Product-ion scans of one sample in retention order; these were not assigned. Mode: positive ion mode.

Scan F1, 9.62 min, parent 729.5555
97.1060 4
103.0798 8
123.0354 6
146.9858 4
164.0150 5
165.0150 4
177.1121 7
184.0749 100
185.0781 9
193.0818 4
233.2377 5
265.2465 4
281.1134 4
325.1549 4
339.2854 15
340.2882 7
365.3021 12
390.2714 7
589.5660 5
683.4857 4
727.5571 5
729.5590 5

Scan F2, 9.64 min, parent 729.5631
120.9715 5
135.0009 6
145.1224 4
146.9847 6
163.0783 4
167.0743 4
177.1121 8
184.0740 100
225.1202 4
238.1164 4
247.2417 4
279.2589 8
311.1490 4
337.2637 4
339.2878 18
340.2907 11
365.3096 5
390.2778 4
391.2816 6
585.5297 4
587.5217 7
727.5256 4

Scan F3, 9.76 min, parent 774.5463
99.0486 4
109.1041 4
133.0854 9
147.1030 12
164.0130 10
175.1418 4
177.1155 8
184.0747 100
185.0711 6
186.0778 5
195.0005 4
214.1191 4
221.1985 4
245.1578 5
359.2177 5
385.2706 6
463.2224 4
631.5781 8
729.4906 5
733.5203 5
772.5159 14
774.5464 9

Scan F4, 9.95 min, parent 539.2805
72.0382 6
135.0033 6
147.0044 6
175.0302 6
178.0707 5
181.0829 6
182.1258 5
189.0185 6
200.9565 12
225.1083 7
237.1073 10
253.1018 7
256.2627 22
281.2916 7
282.2776 100
283.2807 25
284.2861 15
292.1744 5
299.3108 15
300.3021 6
311.2957 7
312.3077 6

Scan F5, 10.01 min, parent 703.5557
77.0493 5
95.0930 8
104.1089 6
125.0043 6
125.0233 5
133.0910 7
136.0085 6
153.0871 6
165.0895 5
184.0729 100
195.1732 6
235.0891 6
293.1295 5
333.1956 15
335.2139 26
337.2800 7
339.2894 20
362.2255 6
364.2496 8
390.2650 5
563.5339 6
643.3817 5

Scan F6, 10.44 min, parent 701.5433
98.1048 3
134.9901 3
149.1317 8
158.9643 6
184.0738 6
190.0487 4
200.9507 5
226.9468 10
264.2690 3
267.3023 3
281.1185 3
315.0096 4
333.2004 100
334.2003 12
335.2144 19
336.2189 10
359.0433 3
369.3463 4
370.3478 3
371.3558 5
505.4815 3
701.5424 36

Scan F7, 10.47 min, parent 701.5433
97.0680 3
135.0082 3
158.9609 4
177.1640 2
184.0655 3
189.1703 3
209.0786 4
226.9501 12
253.1354 2
264.2688 6
315.1860 3
326.9474 2
333.0924 3
333.2031 100
334.2054 19
335.2150 17
336.2284 2
345.2747 3
439.0934 2
463.3378 2
645.2037 3
701.5486 36

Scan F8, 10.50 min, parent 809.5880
86.1044 4
89.0660 3
125.0010 3
134.0927 3
146.9843 10
175.0380 3
184.0741 100
185.0764 13
197.0843 3
236.0988 3
467.2624 3
603.5471 3
622.4915 3
627.5301 3
665.5809 4
672.6472 4
746.4871 5
749.4962 3
805.5504 8
806.5463 5
807.5675 4
809.5768 4

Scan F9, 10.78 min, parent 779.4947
86.1022 4
101.0758 3
103.0792 3
124.9773 3
146.9845 7
176.0786 3
184.0741 100
185.0853 4
226.9506 4
283.1109 4
370.9486 3
381.0426 3
391.2245 3
422.2082 3
433.8871 3
440.9576 4
451.2419 3
467.2477 3
577.5186 5
599.5027 5
643.5386 12
644.5259 4

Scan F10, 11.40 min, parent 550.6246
142.9401 5
158.9670 5
176.0467 6
183.0684 4
234.1224 6
242.2105 5
251.1197 7
265.1736 5
279.1177 7
293.1310 5
303.1941 6
307.1882 5
320.1172 5
415.1745 5
433.2921 7
493.2689 5
550.6212 100

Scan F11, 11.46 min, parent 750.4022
93.0383 5
123.0471 6
177.1156 7
193.0824 7
195.0995 13
226.9294 5
226.9507 7
255.1312 6
270.9758 8
293.1446 8
303.1473 6
307.1506 5
319.1838 5
369.1482 5
405.2067 6
709.3804 100
710.3842 46
711.3829 54
712.3505 9
712.3939 10
713.3765 6
746.6608 6

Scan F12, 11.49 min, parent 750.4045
97.1110 4
135.0070 8
139.0395 4
158.9705 5
184.0773 4
195.0688 5
237.1140 4
249.1664 5
255.1006 4
256.9505 5
270.9745 4
272.0963 4
293.1348 4
395.1676 4
399.1886 5
455.1780 5
617.5021 7
709.3793 100
710.3291 6
710.3790 43
711.3804 52
712.3794 14

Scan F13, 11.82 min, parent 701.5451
121.1068 4
135.1164 3
168.0764 3
169.0739 5
180.0762 4
195.0758 3
203.0255 3
207.2078 3
226.9517 13
242.0677 3
333.2018 100
334.2068 11
335.2174 25
353.1586 4
361.1244 3
369.3472 5
394.1862 3
427.0839 4
701.5435 42

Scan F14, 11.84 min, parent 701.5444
147.1162 3
158.9559 4
184.0778 3
203.0404 3
207.0405 3
226.9520 16
263.1285 3
292.0405 3
295.1462 3
297.1720 3
297.2702 3
298.9622 4
320.1514 3
331.1483 3
333.2017 100
334.2031 15
335.2221 7
362.9325 7
387.1987 3
586.5676 3
643.5452 3
701.5506 56

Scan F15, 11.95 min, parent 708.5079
135.9950 5
162.0312 4
181.0852 4
251.1219 8
363.1731 5
363.2814 4
405.1759 5
412.2391 4
423.2310 5
439.2007 10
495.2650 59
496.2631 19
497.2735 6
551.3269 100
552.3326 43
553.3372 9
607.3927 72
608.3883 45
639.4891 8
663.4522 57
664.4643 24
665.4680 10

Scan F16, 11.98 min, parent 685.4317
685.4353 100

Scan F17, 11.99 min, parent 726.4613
685.4351 100
686.4393 48
687.4442 14

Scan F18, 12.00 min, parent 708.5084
439.2035 5
495.2633 47
496.2728 12
551.3278 89
552.3284 28
553.3379 4
607.3902 100
608.3931 33
609.3996 9
663.3658 2
663.4546 69
664.3796 3
664.4565 29
665.4581 7
708.5079 6

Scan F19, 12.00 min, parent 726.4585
685.4355 100
686.4394 47
687.4414 12

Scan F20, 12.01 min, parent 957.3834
90.9814 11
195.0984 5
226.9512 92
227.9585 5
231.0612 8
267.1283 6
279.9669 5
291.1206 11
292.1194 10
293.1343 45
293.1725 17
294.1784 5
294.9429 16
295.1505 100
296.1562 12
297.1361 10
297.1678 9
298.9705 7
299.2497 5
568.9232 5
685.4477 6
686.4410 16

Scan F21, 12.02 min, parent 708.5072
439.2056 8
440.2021 2
495.2643 80
496.2688 28
497.2686 3
551.2377 2
551.3281 100
552.3301 42
553.3406 5
607.3917 91
608.3945 39
609.3984 7
663.4531 64
664.3763 2
664.4618 24
665.4551 6
708.5118 2

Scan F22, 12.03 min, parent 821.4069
107.0782 4
156.1364 4
166.0564 4
263.1040 4
279.1613 4
293.1705 5
295.1500 7
349.1125 5
362.1559 4
430.2516 5
544.9299 4
560.5060 5
571.3700 4
679.4788 5
685.3697 5
685.4337 100
686.4415 52
687.4452 16
697.4563 7
756.5398 7

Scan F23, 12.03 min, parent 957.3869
90.9836 10
158.9675 28
161.0184 13
226.9518 80
279.1597 6
291.1188 15
291.1522 9
291.1997 8
292.1575 6
293.1305 18
293.1659 15
294.1333 9
294.1718 6
294.9423 15
295.1138 11
295.1527 100
296.1545 19
297.1303 12
297.1711 19
317.9987 6
685.4348 13
686.4301 12

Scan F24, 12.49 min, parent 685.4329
90.9816 3
123.0468 4
134.0917 4
135.0061 5
175.0354 3
178.0935 4
187.9932 4
230.0109 4
253.1021 4
255.1239 4
311.1521 7
315.1908 6
316.1941 6
330.1695 4
450.3923 3
615.4868 10
616.4830 4
626.5482 4
682.3532 3
683.5361 8
683.6008 5
685.4361 100

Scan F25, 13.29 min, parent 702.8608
158.9639 9
184.0753 23
200.9512 4
226.9521 100
227.9590 7
228.9636 3
294.9465 3
326.9073 2
362.9263 14
430.9138 9

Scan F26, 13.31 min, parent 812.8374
158.9672 16
176.1530 7
184.0750 100
185.0783 20
200.9517 26
208.0011 8
226.9491 26
336.9275 25
337.9307 7
362.9224 8
404.9199 16
416.8726 8
430.9176 13
472.9052 13
540.8922 16
599.4932 7
608.8881 13
626.5104 7
676.8630 8
750.4967 7
809.5880 9
810.5764 9

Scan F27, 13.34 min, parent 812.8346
86.1010 7
146.9849 7
158.9670 6
184.0452 9
184.0753 100
200.9559 11
207.9985 4
226.9185 6
226.9549 25
238.1019 4
279.8943 4
306.8973 6
336.9253 5
337.9427 8
362.9272 8
385.1999 5
390.8420 4
390.8714 5
474.9390 4
628.5746 4
809.5860 6
810.5880 7

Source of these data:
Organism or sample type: Mus musculus
Mass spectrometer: maXis 4G
Extract: methanol-water (7:3)
Material: liver
Treatment: glycocholic acid gavage
Title: Bile acids gavage experiment
Accession: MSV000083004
